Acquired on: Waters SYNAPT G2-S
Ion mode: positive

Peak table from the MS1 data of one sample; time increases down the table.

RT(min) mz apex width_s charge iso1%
0.50 110.010 5.5e2 50 - -
0.63 127.039 9.6e2 56 - -
0.75 130.050 6.6e3 21 - -
0.75 308.090 2.5e3 21 - -
0.75 217.105 2.1e3 50 - -
0.75 110.976 1.1e3 36 - -
0.75 201.956 1.0e3 36 - -
0.75 144.101 8.4e2 36 - -
0.75 233.982 8.3e2 21 - -
0.75 174.992 7.9e2 42 - -
0.75 193.930 6.5e2 29 - -
0.75 215.972 5.7e2 21 - -
0.75 153.066 5.5e2 74 - -
0.75 231.042 5.0e2 21 - -
0.75 123.055 4.1e2 50 - -
0.75 175.119 3.4e2 51 - -
0.75 177.958 3.1e2 57 - -
0.75 181.075 1.5e2 73 - -
0.88 136.932 2.1e3 36 - -
0.88 157.966 1.9e2 42 - -
0.98 156.981 2.3e3 44 - -
0.98 138.971 4.5e2 56 - -
0.98 221.117 1.8e2 56 - -
1.10 143.960 1.6e2 143 - -
1.10 211.928 1.6e2 33 - -
1.23 209.929 4.2e2 259 - -
1.23 110.061 4.0e2 83 - -
1.23 177.948 2.3e2 67 - -
1.35 130.051 3.6e2 31 - -
1.35 220.875 1.4e2 46 - -
1.35 194.955 1.3e2 67 - -
1.35 322.870 1.0e2 52 - -
1.35 209.155 8.9e1 38 - -
1.43 193.918 2.1e2 46 - -
1.43 282.223 2.1e2 45 - -
1.43 237.935 1.6e2 53 - -
1.43 123.959 1.3e2 38 - -
1.43 207.106 1.2e2 53 - -
1.52 101.965 1.1e2 67 - -
1.52 113.940 1.0e2 51 - -
1.62 153.075 2.2e2 108 - -
1.74 120.081 1.7e3 22 - -
1.74 166.087 4.1e2 34 - -
1.74 181.934 2.9e2 70 - -
1.74 307.858 2.3e2 53 - -
1.74 295.193 1.6e2 64 - -
1.74 105.034 1.2e2 72 - -
1.74 429.237 7.1e1 66 - -
1.87 145.931 1.6e2 171 - -
1.87 169.933 1.6e2 55 - -
1.87 138.972 1.5e2 158 - -
1.87 274.951 1.1e2 36 - -
1.87 155.003 8.7e1 59 - -
1.87 293.107 7.3e1 56 - -
1.99 189.044 1.3e3 49 - -
1.99 268.910 4.5e2 79 - -
1.99 208.944 2.9e2 122 - -
1.99 255.878 1.6e2 54 - -
2.09 315.052 1.6e2 81 - -
2.09 264.933 1.5e2 43 - -
2.09 193.132 1.5e2 79 - -
2.21 192.949 3.3e2 102 - -
2.33 209.939 2.9e2 141 - -
2.33 166.960 1.8e2 55 - -
2.33 171.101 1.8e2 60 - -
2.33 299.160 1.4e2 62 - -
2.33 131.004 1.1e2 57 - -
2.43 245.895 2.6e2 99 - -
2.43 220.112 2.1e2 116 - -
2.43 207.110 2.0e2 150 - -
2.43 282.220 1.5e2 42 - -
2.55 223.908 4.4e2 158 - -
2.55 167.918 2.0e2 93 - -
2.55 160.964 1.5e2 34 - -
2.55 114.092 1.1e2 77 - -
2.68 188.071 3.8e3 34 - -
2.68 146.060 1.5e3 29 - -
2.68 283.175 1.2e3 36 - -
2.68 173.079 1.0e3 127 - -
2.68 144.081 6.5e2 29 - -
2.68 179.065 2.5e2 49 - -
2.68 196.914 2.5e2 129 - -
2.68 223.205 2.3e2 119 - -
2.68 275.883 1.8e2 62 - -
2.68 186.956 1.4e2 77 - -
2.80 305.157 8.9e3 29 1 12
2.80 133.086 4.7e2 29 - -
2.80 357.843 2.4e2 114 - -
2.90 217.104 1.6e3 57 1 12
2.90 140.963 2.0e2 93 - -
2.90 193.932 1.5e2 56 - -
2.90 141.004 1.3e2 49 - -
2.90 174.992 1.1e2 50 - -
2.90 132.004 1.1e2 57 - -
3.03 187.125 2.2e2 85 - -
3.03 158.003 1.7e2 142 - -
3.03 219.896 1.6e2 36 - -
3.03 152.987 1.0e2 85 - -
3.03 137.061 9.6e1 86 - -
3.15 174.082 1.8e2 91 - -
3.15 161.098 1.4e2 86 - -
3.26 261.131 1.6e3 29 - -
3.26 222.959 1.9e2 71 - -
3.26 219.054 1.8e2 44 - -
3.26 221.121 1.2e2 35 - -
3.26 201.957 1.2e2 57 - -
3.26 101.950 1.2e2 65 - -
3.38 157.084 3.0e2 50 - -
3.38 195.121 2.0e2 112 - -
3.38 181.931 1.9e2 86 - -
3.38 307.081 1.6e2 44 - -
3.51 177.127 1.8e2 35 - -
3.51 115.963 1.7e2 57 - -
3.51 114.965 1.0e2 92 - -
3.63 327.201 6.8e3 29 - -
3.63 133.086 1.2e3 36 - -
3.63 283.174 4.2e2 78 - -
3.63 109.969 1.0e2 57 - -
3.73 305.157 2.7e3 29 - -
3.73 152.071 1.4e3 380 - -
3.73 414.273 2.2e2 72 - -
3.73 235.170 2.1e2 142 - -
3.73 246.171 1.7e2 93 - -
3.73 250.900 1.3e2 65 - -
3.86 208.942 2.2e2 57 - -
3.86 101.965 1.2e2 36 - -
3.98 230.890 3.6e2 130 - -
3.98 197.129 2.2e2 199 - -
3.98 230.143 2.1e2 65 - -
3.98 138.972 1.3e2 42 - -
3.98 141.936 1.1e2 149 - -
4.11 371.227 1.7e4 21 - -
4.11 133.086 1.9e3 36 - -
4.11 177.112 1.3e3 63 - -
4.11 179.065 3.5e2 44 - -
4.11 220.112 2.8e2 143 - -
4.11 123.057 1.8e2 100 - -
4.11 166.958 1.8e2 51 - -
4.11 194.953 1.2e2 50 - -
4.21 349.183 2.5e4 21 - -
4.21 560.562 8.9e3 29 - -
4.21 327.201 7.8e3 21 - -
4.21 365.156 4.5e3 21 - -
4.21 183.078 1.4e3 65 - -
4.21 195.912 1.2e3 201 - -
4.21 171.100 6.0e2 44 - -
4.21 221.138 4.7e2 85 - -
4.21 213.110 4.6e2 42 - -
4.21 199.181 4.5e2 92 - -
4.21 179.918 2.8e2 100 - -
4.21 237.934 2.2e2 199 - -
4.34 100.933 1.8e2 50 - -
4.34 281.053 1.5e2 35 - -
4.46 215.125 2.2e3 50 - -
4.46 214.918 6.5e2 92 - -
4.46 114.066 2.2e2 107 - -
4.59 285.133 6.6e2 21 - -
4.59 130.967 4.1e2 227 - -
4.59 209.927 3.4e2 64 - -
4.59 174.128 2.7e2 107 - -
4.59 191.941 2.1e2 78 - -
4.59 231.101 2.1e2 184 - -
4.59 279.864 1.9e2 107 - -
4.59 209.153 1.9e2 50 - -
4.69 236.939 4.9e2 193 - -
4.81 190.933 4.8e2 128 - -
4.81 112.956 3.7e2 86 - -
4.81 137.965 3.2e2 143 - -
4.81 102.014 3.1e2 149 - -
4.81 280.100 2.4e2 42 - -
4.81 199.095 2.4e2 57 - -
4.94 820.865 5.9e4 21 2 80
4.94 159.957 8.2e2 201 - -
4.94 181.108 1.6e2 115 - -
5.04 239.090 2.4e3 36 - -
5.04 158.961 5.6e2 144 - -
5.04 187.127 4.0e2 143 - -
5.04 130.009 2.2e2 221 - -
5.17 241.105 2.1e3 35 - -
5.17 140.961 1.6e2 65 - -
5.29 301.075 4.0e2 136 - -
5.42 245.078 3.1e2 115 - -
5.42 207.111 2.6e2 122 - -
5.42 110.009 2.6e2 79 - -
5.42 429.238 2.4e2 42 - -
5.42 193.132 2.0e2 29 - -
5.52 193.097 3.6e2 36 - -
5.52 201.887 3.4e2 255 - -
5.52 245.136 1.8e2 115 - -
5.52 208.945 1.6e2 65 - -
5.65 273.167 4.2e3 23 - -
5.65 194.117 6.8e2 115 - -
5.65 171.101 4.8e2 29 - -
5.65 117.960 3.0e2 92 - -
5.77 185.115 4.3e3 35 - -
5.77 138.990 3.6e2 35 - -
5.90 215.127 4.0e3 29 - -
5.90 114.972 5.4e2 86 - -
5.90 261.130 4.5e2 57 - -
5.90 184.885 4.5e2 79 - -
